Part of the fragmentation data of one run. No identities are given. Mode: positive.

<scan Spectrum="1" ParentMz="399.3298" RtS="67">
<m_z>381.005 362.993 324.985 335.023 345.000 317.027 363.997 381.979 336.012 303.025 307.000 319.020 325.992 345.988 300.998 336.975 318.015 383.022 365.047 345.195 309.096 319.972</m_z>
<h>100 79 67 63 25 20 15 15 14 10 10 8 7 6 6 5 5 4 4 4 3 3</h>
</scan>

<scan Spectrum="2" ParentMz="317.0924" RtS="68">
<m_z>274.990 288.991 275.999 287.015 271.013 299.116 289.970 288.018 297.218</m_z>
<h>100 20 17 7 4 4 3 3 2</h>
</scan>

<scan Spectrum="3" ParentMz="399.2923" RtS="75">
<m_z>381.004 324.991 334.992 362.997 344.989 317.004 381.976 363.999 306.986 302.930 326.012 301.025 336.041 319.009 346.009 337.006 327.026 318.037 307.984 364.968 300.025 147.034</m_z>
<h>100 90 87 85 36 23 23 20 13 13 13 12 12 11 10 10 5 5 5 5 4 4</h>
</scan>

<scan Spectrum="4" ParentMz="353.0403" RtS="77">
<m_z>317.023 316.041 334.022 274.997 214.933 287.994 284.993 274.016 334.986 318.018 165.037 299.026 336.077 289.073 320.941 333.101 300.037 285.994 276.012 277.061 278.015 330.180</m_z>
<h>100 95 83 32 27 20 18 17 14 13 10 7 5 5 5 5 4 4 3 3 3 3</h>
</scan>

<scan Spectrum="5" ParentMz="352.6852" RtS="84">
<m_z>316.005 334.049 317.019 214.955 285.003 288.035 165.050 335.003 274.013 275.001 321.086 289.084 336.176 307.926 257.972 318.063 286.009 285.141 293.045 211.923 277.090 247.211</m_z>
<h>100 87 54 52 39 23 23 22 19 14 14 7 6 5 5 4 4 4 4 4 4 3</h>
</scan>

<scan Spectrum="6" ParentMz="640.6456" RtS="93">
<m_z>196.085 214.087 527.240 427.198 622.043 612.289 613.392 214.974 612.087 286.866 603.639 310.031 600.741 186.132 197.109 594.036 588.373 314.135 367.330 631.720 518.960 590.644</m_z>
<h>100 34 24 15 7 7 6 5 5 5 4 4 4 4 4 4 4 4 4 4 3 3</h>
</scan>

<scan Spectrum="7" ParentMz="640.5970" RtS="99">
<m_z>196.088 214.029 527.202 427.315 528.275 215.008 613.341 612.081 612.339 315.167 622.329 606.041 425.147 619.209 197.057 499.398 613.046 621.446 605.744 308.308 428.134 327.209</m_z>
<h>100 55 40 35 19 13 12 12 11 9 9 9 8 8 7 7 7 7 7 6 6 6</h>
</scan>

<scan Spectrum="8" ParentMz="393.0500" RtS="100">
<m_z>268.122 269.103 148.963 377.262 279.062 376.228 251.075 374.122 267.233 335.172 171.022 260.882 252.942 375.228 348.095 213.085 226.166 227.072 372.927 155.107 283.277 371.369</m_z>
<h>100 50 35 24 23 20 18 17 15 13 12 10 10 10 9 9 9 9 9 9 8 7</h>
</scan>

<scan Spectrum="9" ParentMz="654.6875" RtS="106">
<m_z>210.111 196.060 214.093 541.173 441.168 527.269 228.101 197.072 626.323 186.076 397.893 542.248 617.901 427.218 616.979 628.335 395.759 528.900 445.165 627.947 467.554 591.371</m_z>
<h>100 67 40 32 31 28 23 19 18 16 14 14 14 12 10 10 9 9 8 8 8 8</h>
</scan>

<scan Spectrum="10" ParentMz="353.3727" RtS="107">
<m_z>285.017 214.939 164.979 334.104 335.114 321.012 287.020 310.969 317.073 316.011 321.941 216.000 285.991 273.990 222.803 216.874 307.952 292.959 307.077 276.085 213.084 335.904</m_z>
<h>100 92 53 46 24 16 14 13 12 10 8 8 8 6 6 5 5 5 5 5 5 4</h>
</scan>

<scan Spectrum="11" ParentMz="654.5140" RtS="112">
<m_z>196.123 210.086 541.236 214.036 228.054 527.236 626.392 314.096 627.339 547.929 634.982 441.304 185.841 328.176 427.197 642.424 599.959 200.062 528.282 469.803 526.323 606.804</m_z>
<h>100 92 49 45 26 24 23 17 15 14 13 12 12 11 10 10 10 9 9 9 9 9</h>
</scan>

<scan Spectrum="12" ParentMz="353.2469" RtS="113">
<m_z>214.958 285.019 165.080 335.013 334.054 316.954 336.057 216.003 321.008 286.011 335.208 183.090 286.886 315.989 288.918 337.965 216.957 151.022 292.945 308.191 319.223 222.082</m_z>
<h>100 60 42 36 23 16 14 14 12 10 7 7 7 5 5 5 5 5 4 4 4 4</h>
</scan>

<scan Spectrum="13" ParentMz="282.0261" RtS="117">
<m_z>180.033 247.231 265.219 263.171 245.191 165.154 149.138 177.062 264.250 163.045 139.053 153.087 123.104 182.018 148.897 183.110 248.246 142.072 236.776 279.209 125.053 147.099</m_z>
<h>100 69 66 40 18 17 14 14 11 11 10 10 8 8 7 6 6 5 5 5 5 5</h>
</scan>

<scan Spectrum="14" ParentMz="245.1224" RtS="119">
<m_z>120.074 186.206 217.129 130.957 215.100 189.107 183.012 214.868 225.188 198.994 228.930 144.097 172.135 199.217 161.022 135.019 202.897 150.959 209.084 227.146 105.115 172.990</m_z>
<h>100 75 62 37 23 23 21 16 15 13 13 12 11 9 9 8 8 8 8 7 7 7</h>
</scan>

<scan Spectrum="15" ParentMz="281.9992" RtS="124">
<m_z>179.990 265.199 247.152 263.202 153.039 245.254 182.047 149.084 163.085 180.963 247.286 189.066 107.124 109.111 121.055 263.977 133.023 149.949 151.134 252.141 192.993 148.126</m_z>
<h>100 59 51 19 14 14 12 12 12 12 11 10 10 10 9 9 8 8 8 8 7 7</h>
</scan>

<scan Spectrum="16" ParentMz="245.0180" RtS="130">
<m_z>120.059 217.091 183.027 170.903 221.928 184.981 227.143 198.055 241.772 144.053 187.116 225.023 201.072 199.086 135.022 202.965 188.178 178.959 189.179 203.865 163.053 161.116</m_z>
<h>100 67 12 12 11 10 10 10 9 8 8 8 8 7 7 6 6 6 6 6 5 5</h>
</scan>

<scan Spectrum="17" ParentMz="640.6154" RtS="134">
<m_z>196.090 214.072 527.260 427.255 612.298 314.244 197.078 622.769 578.753 632.900 428.328 526.595 315.086 399.111 520.995 428.087 631.834 620.772 594.003 634.587 608.522 605.585</m_z>
<h>100 53 49 33 24 15 12 9 9 8 7 6 6 6 6 6 5 5 5 5 5 5</h>
</scan>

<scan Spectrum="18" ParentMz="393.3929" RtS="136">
<m_z>268.086 269.155 267.158 376.366 251.091 377.291 376.114 371.661 268.278 374.126 375.208 335.186 270.054 309.175 297.165 239.091 185.110 238.130 266.091 280.139 211.153 283.067</m_z>
<h>100 45 43 31 28 18 17 14 14 13 13 13 11 10 9 9 9 8 7 7 7 7</h>
</scan>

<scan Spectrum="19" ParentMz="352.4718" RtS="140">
<m_z>316.031 288.024 317.017 214.969 285.013 334.021 274.011 164.991 289.024 269.980 335.068 275.023 286.021 332.995 320.936</m_z>
<h>100 31 22 17 17 16 8 8 6 4 4 3 3 3 3</h>
</scan>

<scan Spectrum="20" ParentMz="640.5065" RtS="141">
<m_z>196.073 214.089 427.199 527.277 612.282 625.966 594.737 398.954 314.032 600.928 409.095 519.023 577.950 613.293 415.231 413.315 367.022 622.201 532.148 602.908 445.385 186.097</m_z>
<h>100 47 33 33 17 12 10 9 9 9 9 8 8 6 6 6 6 5 5 5 5 5</h>
</scan>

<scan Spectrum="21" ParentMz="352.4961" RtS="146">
<m_z>316.030 288.011 317.043 334.059 214.946 285.038 274.015 164.988 321.005 270.052 332.968 335.088 289.030 334.332 275.087</m_z>
<h>100 19 19 19 18 17 9 8 5 5 5 4 3 2 2</h>
</scan>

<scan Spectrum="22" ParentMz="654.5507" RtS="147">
<m_z>196.101 210.115 214.046 228.111 541.284 626.218 542.234 635.155 527.191 215.120 649.156 577.912 636.894 211.085 310.086 637.470 608.654 566.086 545.957 442.327 591.712 311.147</m_z>
<h>100 78 42 30 30 17 15 14 11 10 10 10 10 9 9 9 9 9 9 9 8 8</h>
</scan>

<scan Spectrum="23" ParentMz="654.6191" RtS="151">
<m_z>210.057 196.081 214.088 228.154 527.278 541.241 441.306 626.294 557.187 589.958 186.131 413.190 609.176 579.879 637.817 459.261 593.562 600.059 427.187 414.160 635.772 543.834</m_z>
<h>100 94 61 47 45 43 31 15 15 14 14 13 13 13 13 11 11 11 11 10 10 10</h>
</scan>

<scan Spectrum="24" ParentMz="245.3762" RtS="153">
<m_z>120.085 186.201 216.967 217.142 183.141 229.990 200.011 135.059 172.104 197.062 226.847 131.084 225.275 187.136 225.928 118.991 228.009 130.022 235.866 201.084 160.991 224.990</m_z>
<h>100 62 34 20 14 11 11 11 11 10 9 9 9 9 8 7 7 7 6 5 5 5</h>
</scan>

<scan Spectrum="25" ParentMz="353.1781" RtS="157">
<m_z>316.033 214.978 284.977 165.055 334.092 288.053 316.987 334.994 332.099 321.086 216.015 166.001 336.141 285.977 307.083 333.830 286.922 335.351 308.067 289.119 274.039 151.053</m_z>
<h>100 86 71 48 40 18 15 13 10 9 8 7 7 7 6 5 5 5 5 4 4 4</h>
</scan>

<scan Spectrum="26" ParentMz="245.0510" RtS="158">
<m_z>120.036 217.037 186.230 161.034 201.145 214.966 209.183 219.990 137.993 226.925 225.129 169.046 227.136 202.897 227.866 189.146 242.834 119.049 221.834 117.022 187.046 184.990</m_z>
<h>100 61 57 24 15 15 13 12 12 11 8 8 7 7 7 7 7 6 5 5 4 4</h>
</scan>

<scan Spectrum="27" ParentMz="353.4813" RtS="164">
<m_z>285.001 214.990 165.014 315.974 286.995 334.079 288.017 216.972 316.944 320.991 216.047 285.938 334.998 308.164 289.011 286.183 323.027 270.897 337.295 336.238 292.909 331.970</m_z>
<h>100 95 57 55 29 25 24 21 20 16 14 14 11 9 9 6 5 5 5 5 5 5</h>
</scan>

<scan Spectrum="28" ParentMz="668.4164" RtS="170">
<m_z>210.102 555.249 196.083 228.176 650.596 648.576 441.266 649.955 639.886 200.227 541.167 554.588 635.928 663.178 251.101 542.186 314.181 622.700 604.866 631.004 606.969 666.868</m_z>
<h>100 40 30 27 25 23 23 19 17 16 16 15 15 13 12 12 12 12 12 12 11 11</h>
</scan>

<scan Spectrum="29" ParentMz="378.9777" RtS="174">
<m_z>159.054 253.102 171.082 157.062 334.119 197.081 293.233 252.084 251.170 255.148 361.230 133.082 357.056 361.934 254.044 187.050 194.892 353.741 195.100 185.058 279.200 225.147</m_z>
<h>100 78 70 69 68 46 40 39 32 29 24 21 18 18 17 17 16 16 15 15 15 15</h>
</scan>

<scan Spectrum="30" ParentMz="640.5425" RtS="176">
<m_z>196.120 527.222 214.127 427.206 612.324 602.819 186.153 513.151 528.152 579.040 197.132 576.812 445.202 605.934 592.536 636.709 533.403 595.844 470.553 181.084 566.170 399.231</m_z>
<h>100 43 36 24 14 11 9 9 9 8 8 7 7 6 6 5 5 5 5 5 5 5</h>
</scan>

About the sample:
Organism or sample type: Fungi
MS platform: amaZon X
Study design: Crude extracts of many fungal strains isolated from plant root endosphere were profiled by UPLC-ESI-MS/MS for chemotaxonomy. Each run is a different strain in pure culture.
Preparation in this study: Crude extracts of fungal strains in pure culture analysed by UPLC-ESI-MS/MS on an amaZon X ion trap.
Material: crude extract of pure fungal culture
Method: UPLC-ESI-MS/MS, amaZon X
Setting: root endosphere isolate
Study: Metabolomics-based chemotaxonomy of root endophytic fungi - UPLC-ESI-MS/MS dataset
